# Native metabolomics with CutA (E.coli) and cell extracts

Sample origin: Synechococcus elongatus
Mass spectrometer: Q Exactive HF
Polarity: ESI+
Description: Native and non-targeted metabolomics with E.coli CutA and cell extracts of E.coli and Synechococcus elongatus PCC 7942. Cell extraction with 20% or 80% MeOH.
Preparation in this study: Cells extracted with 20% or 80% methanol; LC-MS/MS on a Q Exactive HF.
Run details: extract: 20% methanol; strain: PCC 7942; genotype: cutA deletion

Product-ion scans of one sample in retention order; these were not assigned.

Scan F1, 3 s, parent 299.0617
mz <- c(73.0474, 91.0579, 93.0546, 225.0423, 227.0406, 268.9964, 283.0504, 285.0280, 299.0613)
height <- c(104, 258, 71, 44, 85, 352, 128, 999, 102)

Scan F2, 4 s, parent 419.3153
mz <- c(57.0706, 71.0862, 85.1017, 149.0234)
height <- c(558, 999, 548, 924)

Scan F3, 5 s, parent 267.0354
mz <- c(73.0473, 84.8887, 91.0578, 207.9369, 225.0432, 227.0236, 229.0022, 251.0045, 252.9833, 265.0203)
height <- c(427, 47, 999, 46, 50, 68, 259, 57, 240, 101)

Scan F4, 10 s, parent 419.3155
mz <- c(57.0706, 71.0861, 85.1018, 149.0234)
height <- c(518, 999, 523, 907)

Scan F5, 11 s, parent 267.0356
mz <- c(73.0475, 91.0579, 194.0473, 227.0210, 229.0017, 247.0118, 252.9828, 260.0519, 265.0182, 267.0323)
height <- c(476, 999, 58, 82, 231, 75, 220, 57, 142, 100)

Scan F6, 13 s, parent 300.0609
mz <- c(68.9883, 73.9680, 91.0578, 91.9002, 135.0989, 156.1815, 223.1755, 269.9973, 284.0490, 286.0275)
height <- c(165, 172, 286, 178, 149, 158, 407, 381, 168, 999)

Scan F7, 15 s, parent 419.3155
mz <- c(57.0705, 71.0861, 85.1016, 149.0234)
height <- c(531, 999, 578, 905)

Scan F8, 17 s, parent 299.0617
mz <- c(61.0333, 73.0474, 91.0577, 93.0545, 225.1723, 227.0404, 268.9967, 283.0498, 285.0277, 299.0598)
height <- c(49, 114, 259, 72, 82, 151, 402, 177, 999, 96)

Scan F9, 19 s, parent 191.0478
mz <- c(72.9377, 90.9483, 101.9641, 117.9952, 119.9746, 129.9587, 136.0059, 145.9899, 147.9691, 164.0005)
height <- c(154, 72, 542, 191, 139, 838, 98, 101, 999, 130)

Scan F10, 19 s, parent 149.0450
mz <- c(73.0475, 75.0265, 91.0580, 93.0368, 121.0283, 121.0383, 121.0643, 149.0446)
height <- c(654, 409, 999, 596, 386, 130, 191, 709)

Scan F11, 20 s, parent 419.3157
mz <- c(57.0706, 71.0862, 85.1017, 149.0236)
height <- c(516, 999, 544, 835)

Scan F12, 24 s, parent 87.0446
mz <- c(53.0029, 55.0549, 56.9655, 59.0498, 69.0705, 70.0658, 87.0446)
height <- c(67, 131, 141, 149, 999, 183, 712)

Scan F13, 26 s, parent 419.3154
mz <- c(57.0706, 71.0862, 85.1017, 149.0234, 225.7491, 225.7709)
height <- c(552, 999, 544, 927, 45, 51)

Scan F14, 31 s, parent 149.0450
mz <- c(65.0392, 73.0474, 75.0267, 91.0579, 93.0374, 121.0286, 121.0654, 138.0933, 149.0449)
height <- c(131, 434, 271, 999, 507, 384, 80, 78, 528)

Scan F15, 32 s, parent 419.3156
mz <- c(57.0706, 71.0862, 85.1017, 137.1478, 149.0235)
height <- c(525, 999, 395, 40, 794)

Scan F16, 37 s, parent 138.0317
mz <- c(84.0445, 103.0241, 115.0242, 121.0346, 133.0348)
height <- c(52, 77, 104, 47, 999)

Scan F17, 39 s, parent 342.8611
mz <- c(90.9768, 122.9247, 125.1077, 180.9032, 195.9959, 214.0063, 220.2743, 222.9148, 223.9900, 325.0273)
height <- c(60, 999, 187, 125, 235, 907, 88, 195, 58, 144)

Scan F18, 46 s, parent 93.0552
mz <- c(57.0342, 75.0446, 91.0544)
height <- c(999, 65, 110)

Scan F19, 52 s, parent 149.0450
mz <- c(73.0473, 75.0266, 85.0482, 91.0579, 93.0373, 121.0289, 121.0382, 149.0450)
height <- c(407, 214, 299, 999, 518, 469, 115, 546)

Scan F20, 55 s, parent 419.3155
mz <- c(57.0706, 71.0862, 85.1018, 111.8550, 149.0235, 169.0457, 226.2275, 290.9680, 357.8572)
height <- c(528, 999, 587, 41, 869, 41, 59, 45, 44)

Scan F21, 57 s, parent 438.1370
mz <- c(217.0834, 245.0781, 263.0887, 273.0733, 291.0839, 356.1105, 374.1195, 402.1154)
height <- c(429, 611, 999, 40, 170, 78, 45, 52)

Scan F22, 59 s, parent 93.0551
mz <- c(52.9416, 57.0342, 73.8888, 91.0544)
height <- c(62, 999, 62, 222)

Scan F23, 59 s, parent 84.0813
mz <- c(53.0029, 55.0549, 56.0502, 67.0549, 84.0813)
height <- c(10, 104, 143, 7, 999)

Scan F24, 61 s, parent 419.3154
mz <- c(57.0706, 59.9022, 71.0861, 85.1017, 149.0234, 154.9127)
height <- c(424, 43, 999, 484, 955, 41)

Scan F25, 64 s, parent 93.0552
mz <- c(53.0394, 57.0342, 91.0546)
height <- c(120, 999, 201)

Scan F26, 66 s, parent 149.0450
mz <- c(55.8928, 65.0392, 73.0475, 75.0266, 85.0482, 91.0580, 93.0375, 118.0864, 121.0286, 149.0454)
height <- c(80, 116, 395, 233, 111, 999, 489, 93, 375, 501)

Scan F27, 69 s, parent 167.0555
mz <- c(121.0844, 149.0438, 167.0569)
height <- c(999, 119, 652)

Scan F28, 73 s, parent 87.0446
mz <- c(53.0028, 55.0550, 56.9655, 59.0499, 69.0705, 70.0657, 87.0446)
height <- c(66, 85, 175, 122, 999, 100, 645)

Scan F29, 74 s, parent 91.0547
mz <- c(57.9356, 65.0393, 72.9372, 73.0473, 75.9360, 88.0049, 89.0024, 91.0545)
height <- c(20, 249, 25, 43, 17, 69, 50, 999)

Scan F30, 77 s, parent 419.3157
mz <- c(57.0706, 71.0862, 85.1017, 99.9987, 149.0234, 247.1370)
height <- c(507, 999, 504, 43, 931, 44)
